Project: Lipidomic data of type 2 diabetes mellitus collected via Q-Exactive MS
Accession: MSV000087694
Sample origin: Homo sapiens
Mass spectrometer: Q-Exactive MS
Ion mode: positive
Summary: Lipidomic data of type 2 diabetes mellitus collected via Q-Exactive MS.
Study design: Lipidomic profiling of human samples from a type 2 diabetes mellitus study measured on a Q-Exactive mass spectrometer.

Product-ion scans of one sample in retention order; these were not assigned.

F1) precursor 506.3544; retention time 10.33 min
312.3243 = 42
196.0395 = 12
195.0358 = 1000
152.9888 = 21
149.0236 = 44
134.9780 = 27
116.9680 = 693
92.0209 = 25
85.1017 = 41
71.0861 = 35
60.0815 = 204
59.0611 = 240
57.0706 = 13

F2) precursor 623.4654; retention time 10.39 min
607.4427 = 128
606.4387 = 1000
588.4262 = 24
522.3819 = 20
327.1667 = 18
326.1620 = 343
252.0894 = 32
243.0890 = 126
242.1048 = 126
159.0316 = 48
91.0545 = 18
81.0704 = 18
67.0547 = 20
57.0706 = 96

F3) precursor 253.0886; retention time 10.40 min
211.0308 = 40
195.0359 = 465
193.0029 = 31
168.9837 = 264
150.9733 = 33
150.9556 = 51
134.9787 = 12
132.9630 = 121
126.9371 = 69
116.9681 = 471
108.9267 = 400
98.9844 = 11
90.9161 = 12
59.0611 = 1000

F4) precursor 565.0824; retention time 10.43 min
372.0573 = 45
371.0535 = 668
353.0421 = 27
329.0067 = 104
310.9954 = 59
268.9491 = 71
196.0392 = 32
195.0358 = 1000
184.8557 = 30
133.0859 = 29
118.9837 = 41
116.9680 = 587
89.0601 = 42
85.0289 = 81

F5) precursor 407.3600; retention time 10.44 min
407.3604 = 903
347.3272 = 227
324.3614 = 56
283.3192 = 37
282.3168 = 64
92.0249 = 39
92.0198 = 63
90.9771 = 31
83.0221 = 1000
73.0289 = 36
71.0457 = 26
69.0707 = 34
63.0799 = 27
57.0706 = 28

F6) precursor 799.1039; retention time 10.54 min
411.0459 = 289
393.0360 = 17
218.0201 = 21
217.0175 = 1000
184.0730 = 124
125.0001 = 15
86.0970 = 29

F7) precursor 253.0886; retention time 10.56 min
211.0306 = 12
195.0358 = 413
193.0030 = 28
168.9836 = 225
150.9737 = 12
150.9554 = 34
134.9781 = 11
132.9629 = 102
126.9367 = 61
116.9680 = 486
108.9266 = 358
92.0223 = 38
59.0611 = 1000
57.0704 = 10

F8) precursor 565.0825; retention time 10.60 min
372.0555 = 43
371.0536 = 771
329.0065 = 88
310.9959 = 59
268.9488 = 71
211.1798 = 25
195.0358 = 1000
184.8553 = 46
159.0146 = 29
134.9782 = 35
133.0860 = 26
118.9837 = 39
116.9680 = 674
89.0602 = 55

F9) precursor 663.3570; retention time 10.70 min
607.3912 = 57
551.3235 = 83
496.2682 = 22
495.2645 = 166
470.3311 = 87
469.3272 = 556
439.2041 = 94
383.1388 = 70
329.1714 = 32
327.0761 = 87
217.0177 = 1000
184.0730 = 20
92.0199 = 63
59.0611 = 22

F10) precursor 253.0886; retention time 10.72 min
211.0306 = 22
195.0358 = 469
193.0032 = 46
168.9836 = 254
150.9732 = 15
150.9551 = 48
132.9628 = 116
126.9367 = 75
116.9680 = 498
108.9267 = 386
92.0204 = 62
59.0611 = 1000

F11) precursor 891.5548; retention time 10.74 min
698.5276 = 130
697.5242 = 1000
639.4515 = 35
638.4509 = 300
515.4613 = 90
514.5378 = 15
514.4589 = 781
514.3795 = 14
492.4724 = 32
474.4634 = 38
146.9815 = 309
92.0216 = 53
86.0969 = 325
71.0735 = 39

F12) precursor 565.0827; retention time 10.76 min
372.0577 = 43
371.0535 = 681
353.0412 = 34
329.0068 = 99
310.9960 = 56
268.9490 = 73
211.1796 = 28
195.0357 = 1000
184.8557 = 28
159.0146 = 28
118.9836 = 39
116.9680 = 589
92.0214 = 29
89.0601 = 59

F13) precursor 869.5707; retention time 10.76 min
676.5468 = 20
675.5424 = 134
185.0766 = 18
184.0730 = 1000
124.9997 = 79
104.1075 = 15
86.0969 = 136

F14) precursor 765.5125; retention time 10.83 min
742.2111 = 33
698.5250 = 165
697.5230 = 1000
697.4048 = 49
638.4524 = 305
515.4600 = 168
514.4586 = 858
405.0311 = 33
184.0729 = 869
146.9812 = 444
124.9998 = 62
92.0207 = 145
86.0968 = 540
71.0736 = 40

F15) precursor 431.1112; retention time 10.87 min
238.0866 = 53
237.1069 = 20
237.0823 = 738
196.0394 = 18
195.0357 = 1000
167.0698 = 125
165.0910 = 57
165.0551 = 16
152.9886 = 24
151.0753 = 24
134.9783 = 75
116.9680 = 966
69.0705 = 15
57.0706 = 21

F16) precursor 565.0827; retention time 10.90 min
372.0575 = 43
371.0536 = 723
353.0432 = 27
329.0067 = 90
310.9961 = 69
268.9491 = 69
196.0391 = 29
195.0358 = 1000
184.8552 = 28
159.0148 = 30
134.9782 = 26
118.9836 = 38
116.9680 = 587
89.0600 = 48

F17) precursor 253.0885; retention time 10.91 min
211.0312 = 12
195.0357 = 469
193.0029 = 17
168.9836 = 228
150.9728 = 14
150.9556 = 30
132.9628 = 84
126.9367 = 58
116.9680 = 477
108.9267 = 359
92.0215 = 59
90.9167 = 11
59.0611 = 1000

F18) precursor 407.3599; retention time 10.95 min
407.3607 = 617
347.3284 = 239
324.3622 = 198
165.8503 = 24
111.9564 = 21
111.0803 = 44
89.0602 = 33
85.1017 = 26
83.0855 = 25
83.0221 = 1000
73.0289 = 35
68.9231 = 21
57.0707 = 34

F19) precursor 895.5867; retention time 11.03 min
702.5607 = 25
701.5569 = 134
185.0763 = 18
184.0728 = 1000
124.9996 = 77
104.1072 = 14
86.0968 = 137

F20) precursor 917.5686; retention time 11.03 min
724.5420 = 183
723.6496 = 13
723.5392 = 1000
665.4665 = 60
664.4657 = 228
541.4772 = 110
540.4742 = 790
500.4803 = 25
146.9814 = 273
95.0858 = 12
92.0198 = 32
86.0968 = 281
81.0704 = 13
71.0735 = 37

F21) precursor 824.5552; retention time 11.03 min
824.5560 = 118
185.0760 = 25
184.0730 = 1000
124.9997 = 93
104.1073 = 21
92.0234 = 14
86.0968 = 169
71.0734 = 12
60.0815 = 37

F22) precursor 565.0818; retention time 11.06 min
547.3277 = 35
372.0570 = 40
371.0533 = 676
329.0078 = 91
310.9963 = 63
268.9479 = 71
196.0388 = 34
195.0358 = 1000
184.8557 = 38
133.0853 = 57
118.9837 = 41
116.9680 = 653
92.0203 = 44
89.0600 = 109

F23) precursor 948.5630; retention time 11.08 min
755.5378 = 39
754.5358 = 261
185.0764 = 16
184.0729 = 1000
124.9996 = 97
86.0968 = 157
71.0735 = 13

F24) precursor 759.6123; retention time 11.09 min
701.5526 = 52
186.0777 = 15
185.0768 = 46
184.0730 = 1000
124.9997 = 113
86.0968 = 152
60.0815 = 36

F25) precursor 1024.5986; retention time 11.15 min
831.5704 = 50
830.5678 = 313
184.0730 = 1000
124.9996 = 111
86.0969 = 178
71.0734 = 11

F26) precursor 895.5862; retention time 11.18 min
702.5596 = 24
701.5576 = 133
185.0763 = 20
184.0730 = 1000
124.9998 = 72
104.1072 = 15
86.0969 = 140

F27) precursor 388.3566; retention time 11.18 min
388.3564 = 1000
371.0527 = 36
329.0056 = 11
195.0358 = 844
152.9886 = 17
136.0754 = 91
134.9788 = 30
116.9680 = 667
105.0337 = 468
92.0195 = 20
71.0861 = 12
58.0295 = 37
57.0705 = 16

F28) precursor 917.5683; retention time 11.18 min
724.5443 = 159
723.5395 = 1000
665.4640 = 42
664.4666 = 255
664.3600 = 14
541.4773 = 99
540.4739 = 766
500.4804 = 34
280.2633 = 13
184.0732 = 12
146.9814 = 285
92.0203 = 44
86.0968 = 258
71.0734 = 18

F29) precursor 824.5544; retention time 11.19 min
824.5566 = 130
185.0766 = 17
184.0729 = 1000
124.9997 = 99
104.1069 = 20
86.0968 = 189
71.0734 = 19
60.0816 = 32

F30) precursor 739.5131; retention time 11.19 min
739.5114 = 479
680.4444 = 217
460.7627 = 21
269.7660 = 20
263.2058 = 20
197.0956 = 20
185.0762 = 28
184.0729 = 1000
162.9551 = 245
124.9998 = 100
104.1070 = 18
86.0969 = 504
71.0734 = 47
60.0815 = 27

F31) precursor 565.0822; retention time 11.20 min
372.0563 = 31
371.0535 = 635
353.0438 = 25
329.0061 = 88
310.9958 = 51
268.9493 = 60
196.0391 = 49
195.0358 = 1000
184.8559 = 34
159.0146 = 34
133.0855 = 25
118.9835 = 39
116.9680 = 595
89.0601 = 57

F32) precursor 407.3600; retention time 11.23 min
407.3598 = 577
367.3676 = 47
347.3286 = 187
324.3609 = 292
316.6660 = 29
257.2466 = 29
89.0599 = 34
88.8698 = 25
83.0220 = 1000
73.0289 = 45
57.0705 = 23

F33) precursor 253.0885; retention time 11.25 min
211.0303 = 22
195.0358 = 514
193.0861 = 11
193.0017 = 14
168.9836 = 288
150.9729 = 20
150.9557 = 47
132.9626 = 97
126.9369 = 59
116.9680 = 523
114.9520 = 11
108.9267 = 349
90.9161 = 13
59.0611 = 1000

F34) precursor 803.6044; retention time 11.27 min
803.5969 = 19
185.0769 = 19
184.0729 = 1000
146.9815 = 32
124.9997 = 100
104.1071 = 19
86.0968 = 209
71.0734 = 14
60.0816 = 44

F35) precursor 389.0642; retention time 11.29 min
371.0536 = 38
196.0392 = 23
195.0358 = 1000
152.9889 = 26
134.9783 = 25
118.9836 = 10
117.9714 = 14
116.9680 = 864
105.0336 = 52

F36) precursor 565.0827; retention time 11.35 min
372.0573 = 40
371.0537 = 710
353.0435 = 30
329.0069 = 91
310.9962 = 55
268.9492 = 67
196.0393 = 27
195.0358 = 1000
184.8556 = 35
159.0147 = 30
133.0858 = 28
118.9836 = 34
116.9680 = 582
89.0603 = 42

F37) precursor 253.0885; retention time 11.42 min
211.0312 = 19
211.0128 = 13
195.0359 = 430
193.0023 = 39
168.9836 = 279
150.9556 = 39
132.9629 = 129
126.9371 = 67
116.9680 = 501
108.9266 = 384
98.9843 = 15
92.0242 = 22
90.9167 = 13
59.0611 = 1000

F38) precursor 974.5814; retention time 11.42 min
781.5562 = 57
780.5527 = 277
185.0767 = 21
184.0730 = 1000
124.9998 = 99
92.0241 = 25
92.0178 = 11
86.0969 = 166

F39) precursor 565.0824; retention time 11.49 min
372.0563 = 35
371.0535 = 688
353.0427 = 29
329.0058 = 80
310.9957 = 58
268.9494 = 64
195.0357 = 1000
184.8554 = 26
159.0144 = 35
134.9783 = 27
133.0853 = 36
118.9836 = 54
116.9680 = 609
89.0601 = 60

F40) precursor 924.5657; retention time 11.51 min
731.5367 = 32
730.5360 = 224
185.0766 = 22
184.0729 = 1000
124.9996 = 79
104.1069 = 12
86.0968 = 147

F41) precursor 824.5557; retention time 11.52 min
824.5553 = 130
185.0765 = 20
184.0730 = 1000
124.9997 = 87
102.0552 = 33
86.0968 = 191
71.0733 = 15
60.0815 = 30

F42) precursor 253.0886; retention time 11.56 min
211.0301 = 41
195.0359 = 426
193.0031 = 35
168.9838 = 284
150.9548 = 22
134.9777 = 14
132.9628 = 127
126.9372 = 52
116.9681 = 505
108.9268 = 394
98.9846 = 17
90.9161 = 17
59.0611 = 1000

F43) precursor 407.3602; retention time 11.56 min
407.3589 = 867
367.3677 = 119
347.3287 = 218
324.3617 = 486
92.0235 = 25
89.0601 = 36
83.0220 = 1000
73.0288 = 59
71.0861 = 33
57.0707 = 39

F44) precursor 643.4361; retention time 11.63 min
643.4402 = 37
464.2921 = 16
450.4085 = 24
449.4072 = 232
217.0175 = 1000
196.0395 = 103
195.0358 = 345
137.8198 = 15
128.0981 = 16
117.9714 = 27
116.9680 = 269
92.0206 = 79
89.0599 = 18
73.0289 = 31

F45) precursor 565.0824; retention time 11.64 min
372.0572 = 38
371.0534 = 727
353.0435 = 33
329.0063 = 85
310.9954 = 64
268.9488 = 71
196.0388 = 28
195.0357 = 1000
192.8972 = 27
184.8553 = 39
159.0143 = 31
118.9836 = 43
116.9680 = 579
89.0601 = 40

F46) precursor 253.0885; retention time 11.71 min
211.0306 = 18
195.0357 = 423
193.0026 = 38
168.9836 = 220
150.9730 = 14
150.9556 = 22
132.9628 = 100
126.9369 = 57
116.9681 = 513
108.9267 = 380
92.0242 = 40
92.0180 = 21
59.0611 = 1000

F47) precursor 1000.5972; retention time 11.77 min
807.5692 = 58
806.5670 = 281
185.0770 = 18
184.0730 = 1000
124.9997 = 99
104.1072 = 12
98.9843 = 15
86.0968 = 184
71.0733 = 13

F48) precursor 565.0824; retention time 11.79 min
372.0572 = 36
371.0535 = 700
353.0449 = 24
329.0074 = 92
310.9966 = 63
268.9492 = 72
196.0386 = 27
195.0358 = 1000
184.8558 = 30
159.0141 = 27
133.0854 = 26
118.9836 = 40
116.9680 = 573
89.0602 = 56

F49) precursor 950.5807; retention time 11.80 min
757.5554 = 46
756.5521 = 248
185.0765 = 19
184.0729 = 1000
124.9997 = 94
104.1072 = 12
86.0969 = 162
84.0623 = 13
71.0735 = 12

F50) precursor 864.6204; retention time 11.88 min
807.5604 = 41
806.5692 = 183
184.0730 = 1000
146.9816 = 14
124.9996 = 101
92.0242 = 16
92.0186 = 18
86.0969 = 209
60.0814 = 18

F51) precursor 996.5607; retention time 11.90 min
803.5367 = 193
802.5344 = 1000
743.4597 = 111
620.4713 = 86
619.4678 = 397
597.4787 = 18
313.2723 = 43
184.0732 = 25
146.9815 = 496
95.0858 = 44
91.0544 = 27
86.0969 = 256
81.0703 = 19
71.0735 = 57

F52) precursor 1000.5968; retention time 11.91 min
807.5702 = 62
806.5674 = 283
185.0765 = 19
184.0729 = 1000
184.0472 = 11
124.9997 = 103
104.1071 = 13
98.9844 = 13
86.0968 = 172
71.0735 = 16

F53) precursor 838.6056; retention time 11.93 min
781.5507 = 34
780.5517 = 155
184.0730 = 1000
124.9997 = 89
86.0968 = 161
71.0735 = 21
60.0816 = 35

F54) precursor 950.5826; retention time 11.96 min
757.5554 = 42
756.5521 = 264
185.0766 = 14
184.0730 = 1000
124.9997 = 104
104.1071 = 13
98.9842 = 11
86.0969 = 167
84.0627 = 11

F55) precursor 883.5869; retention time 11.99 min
690.5603 = 23
689.5575 = 135
185.0759 = 17
184.0730 = 1000
124.9998 = 74
104.1074 = 19
92.0212 = 12
86.0969 = 138

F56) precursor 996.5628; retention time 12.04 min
803.5368 = 187
802.5339 = 1000
743.4623 = 129
620.4701 = 73
619.4679 = 401
597.4849 = 36
313.2721 = 36
184.0735 = 62
146.9814 = 412
95.0860 = 45
91.0544 = 49
86.0969 = 279
81.0703 = 21
71.0735 = 47

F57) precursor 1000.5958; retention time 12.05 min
807.5715 = 56
806.5668 = 311
805.5411 = 12
185.0759 = 13
184.0728 = 1000
124.9997 = 103
98.9844 = 15
86.0968 = 166
71.0734 = 12

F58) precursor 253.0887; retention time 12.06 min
195.0358 = 401
193.0026 = 44
168.9836 = 453
150.9738 = 27
150.9554 = 85
132.9628 = 192
126.9370 = 88
116.9681 = 688
108.9266 = 650
95.0856 = 21
92.0231 = 79
92.0178 = 19
90.9163 = 20
59.0611 = 1000

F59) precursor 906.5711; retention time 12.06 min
712.5427 = 771
711.5412 = 1000
653.4644 = 196
652.4691 = 273
529.4800 = 363
528.4742 = 684
385.0475 = 37
380.1431 = 33
286.9908 = 42
280.2610 = 52
259.2056 = 39
146.9816 = 483
92.0210 = 200
86.0968 = 483

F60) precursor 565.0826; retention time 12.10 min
372.0561 = 38
371.0536 = 663
353.0432 = 30
329.0061 = 82
310.9960 = 61
268.9490 = 66
196.0387 = 25
195.0358 = 1000
184.8558 = 32
159.0146 = 22
133.0857 = 31
118.9837 = 38
116.9680 = 584
89.0601 = 58

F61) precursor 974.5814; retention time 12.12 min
781.5552 = 57
780.5515 = 303
779.5352 = 21
185.0769 = 18
184.0730 = 1000
146.9815 = 15
124.9997 = 103
104.1069 = 13
86.0968 = 171
71.0736 = 13

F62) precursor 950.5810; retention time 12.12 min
757.5535 = 54
756.5522 = 263
185.0769 = 21
184.0729 = 1000
124.9997 = 89
104.1071 = 11
86.0968 = 169
84.0625 = 12
71.0735 = 12

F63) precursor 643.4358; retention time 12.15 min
471.3644 = 17
450.4133 = 31
449.4072 = 276
413.0709 = 16
217.0174 = 1000
196.0393 = 29
195.0357 = 292
117.9717 = 21
116.9679 = 197

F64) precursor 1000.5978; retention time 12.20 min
807.5695 = 49
806.5661 = 285
805.5507 = 61
184.0730 = 1000
146.9815 = 41
124.9997 = 103
86.0969 = 185
71.0735 = 18

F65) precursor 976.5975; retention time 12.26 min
783.5702 = 45
782.5674 = 251
185.0764 = 21
184.0729 = 1000
124.9996 = 95
104.1072 = 13
98.9843 = 11
86.9533 = 12
86.0968 = 160
71.0735 = 14

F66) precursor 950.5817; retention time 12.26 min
757.5548 = 43
756.5524 = 270
185.0768 = 17
184.0731 = 1000
124.9998 = 85
104.1071 = 12
86.0969 = 152
84.0624 = 14

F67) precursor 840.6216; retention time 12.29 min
783.5716 = 27
782.5680 = 155
625.5154 = 29
185.0761 = 19
184.0730 = 1000
124.9997 = 80
104.1069 = 15
102.0552 = 18
95.0858 = 13
92.0234 = 24
86.0969 = 153
60.0815 = 29

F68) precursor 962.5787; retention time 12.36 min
769.5583 = 46
768.5519 = 274
184.0730 = 1000
124.9998 = 95
104.1073 = 10
92.0238 = 10
86.0969 = 158

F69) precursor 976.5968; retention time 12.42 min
783.5706 = 50
782.5672 = 270
185.0764 = 19
184.0729 = 1000
124.9997 = 92
104.1072 = 12
98.9843 = 13
86.9533 = 12
86.0968 = 161
71.0734 = 15

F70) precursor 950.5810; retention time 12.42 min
757.5549 = 43
756.5518 = 260
185.0764 = 20
184.0729 = 1000
124.9996 = 95
104.1071 = 15
86.0968 = 155
84.0624 = 14
71.0734 = 13

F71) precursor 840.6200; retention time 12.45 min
782.5676 = 156
413.2638 = 11
185.0762 = 13
184.0730 = 1000
124.9997 = 82
104.1068 = 11
86.0968 = 162
60.0816 = 44

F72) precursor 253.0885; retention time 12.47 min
242.7950 = 14
211.0301 = 29
195.0358 = 465
193.0026 = 26
188.8243 = 14
168.9836 = 320
150.9727 = 16
150.9552 = 61
132.9627 = 148
126.9370 = 84
116.9679 = 610
108.9267 = 492
92.0210 = 28
59.0611 = 1000

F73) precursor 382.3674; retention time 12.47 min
382.3660 = 827
327.3444 = 45
326.3409 = 510
308.3303 = 224
283.3186 = 94
282.3148 = 1000
282.2838 = 44
97.1013 = 26
92.0227 = 107
87.0446 = 38
81.0704 = 29
70.0657 = 236
57.0705 = 25
57.0343 = 416

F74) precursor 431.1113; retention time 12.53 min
315.9566 = 15
238.0870 = 19
237.0824 = 837
236.7696 = 15
196.0389 = 21
195.0358 = 937
166.0937 = 25
165.0909 = 69
152.9888 = 24
134.9781 = 77
116.9680 = 1000
92.0200 = 26
85.0655 = 27
71.0861 = 24

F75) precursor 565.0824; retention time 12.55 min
372.0571 = 39
371.0536 = 693
353.0428 = 26
329.0063 = 89
310.9966 = 52
268.9489 = 65
196.0394 = 26
195.0358 = 1000
184.8555 = 29
159.0147 = 26
134.9784 = 29
118.9837 = 38
116.9680 = 609
89.0601 = 40

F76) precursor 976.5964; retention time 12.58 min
783.5702 = 51
782.5675 = 285
185.0768 = 18
184.0730 = 1000
124.9997 = 87
104.1071 = 13
92.0227 = 14
86.9533 = 13
86.0968 = 161
71.0735 = 10

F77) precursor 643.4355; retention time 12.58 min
618.6749 = 14
449.4074 = 247
419.4286 = 12
405.6775 = 12
218.0221 = 12
217.0175 = 1000
196.0395 = 72
195.0359 = 219
165.2101 = 11
116.9680 = 162
102.0438 = 13
73.0290 = 19

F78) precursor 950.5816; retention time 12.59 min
757.5528 = 43
756.5513 = 267
185.0758 = 17
184.0730 = 1000
124.9996 = 88
104.1071 = 20
92.0221 = 18
86.0969 = 163

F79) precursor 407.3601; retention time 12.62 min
407.3594 = 576
367.3689 = 284
347.3278 = 98
324.3616 = 785
310.7952 = 41
284.2944 = 63
246.0090 = 38
108.0969 = 42
92.0212 = 312
83.0220 = 1000
73.0288 = 68
71.0865 = 41
57.0706 = 67

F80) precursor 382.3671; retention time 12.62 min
382.3661 = 953
340.3557 = 77
327.3441 = 55
326.3407 = 547
308.3304 = 156
298.3085 = 49
296.3302 = 119
283.3176 = 92
282.3151 = 1000
85.0651 = 32
70.0658 = 294
58.0658 = 51
57.0706 = 60
57.0343 = 364

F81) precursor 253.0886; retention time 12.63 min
211.0309 = 14
211.0134 = 12
195.0357 = 423
193.0032 = 15
168.9837 = 216
150.9556 = 18
134.9785 = 14
132.9627 = 121
126.9369 = 66
116.9680 = 470
108.9267 = 339
95.0857 = 11
90.9165 = 14
59.0611 = 1000

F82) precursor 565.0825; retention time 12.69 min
372.0565 = 30
371.0535 = 641
353.0442 = 28
329.0066 = 96
310.9956 = 50
268.9494 = 64
196.0390 = 22
195.0357 = 1000
192.8974 = 25
184.8557 = 32
159.0148 = 31
118.9836 = 35
116.9680 = 599
89.0600 = 30

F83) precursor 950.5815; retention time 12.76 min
757.5562 = 43
756.5518 = 266
185.0771 = 14
184.0730 = 1000
124.9998 = 89
104.1071 = 13
98.9842 = 11
92.0223 = 15
86.0969 = 167
84.0625 = 12
71.0735 = 13

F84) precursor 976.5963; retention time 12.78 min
783.5743 = 49
782.5667 = 259
185.0760 = 25
184.0730 = 1000
124.9998 = 95
104.1072 = 10
92.0215 = 40
86.9531 = 10
86.0969 = 158

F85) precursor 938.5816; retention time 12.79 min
745.5539 = 52
744.5516 = 264
185.0762 = 17
184.0728 = 1000
124.9996 = 78
104.1069 = 11
86.0968 = 167
71.0733 = 11

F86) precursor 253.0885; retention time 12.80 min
211.0301 = 60
195.0358 = 375
193.0021 = 69
168.9835 = 380
150.9733 = 25
150.9554 = 35
132.9628 = 145
126.9366 = 110
116.9679 = 572
108.9267 = 546
98.9844 = 17
94.1124 = 14
81.0704 = 14
59.0611 = 1000

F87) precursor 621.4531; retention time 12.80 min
582.0677 = 15
578.6668 = 20
530.0267 = 14
196.0392 = 17
195.0357 = 1000
173.0436 = 20
155.0334 = 21
116.9680 = 691
106.0584 = 12
92.0228 = 101
80.9421 = 12

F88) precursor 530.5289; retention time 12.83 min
530.5287 = 395
523.9406 = 17
223.2559 = 12
212.2144 = 13
192.1459 = 47
191.1426 = 1000
163.1478 = 117
149.0956 = 256
136.0877 = 26
135.1169 = 14
135.0802 = 366
121.1009 = 22
85.1015 = 15
57.0705 = 15

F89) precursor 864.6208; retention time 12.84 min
807.5693 = 41
806.5666 = 178
185.0759 = 21
184.0730 = 1000
124.9997 = 87
104.1071 = 12
92.0218 = 21
86.0969 = 156
60.0814 = 37

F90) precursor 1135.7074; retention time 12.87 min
1118.6901 = 39
1117.6959 = 216
521.5139 = 33
520.5079 = 389
502.4991 = 41
436.1440 = 38
418.1328 = 95
282.2791 = 86
274.0907 = 24
265.2717 = 75
264.2676 = 1000
252.2673 = 73
121.0285 = 24
82.0656 = 92

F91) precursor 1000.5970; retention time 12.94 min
807.5709 = 61
806.5674 = 269
185.0766 = 19
184.0729 = 1000
124.9997 = 108
104.1071 = 12
98.9843 = 13
86.0968 = 174
71.0735 = 14
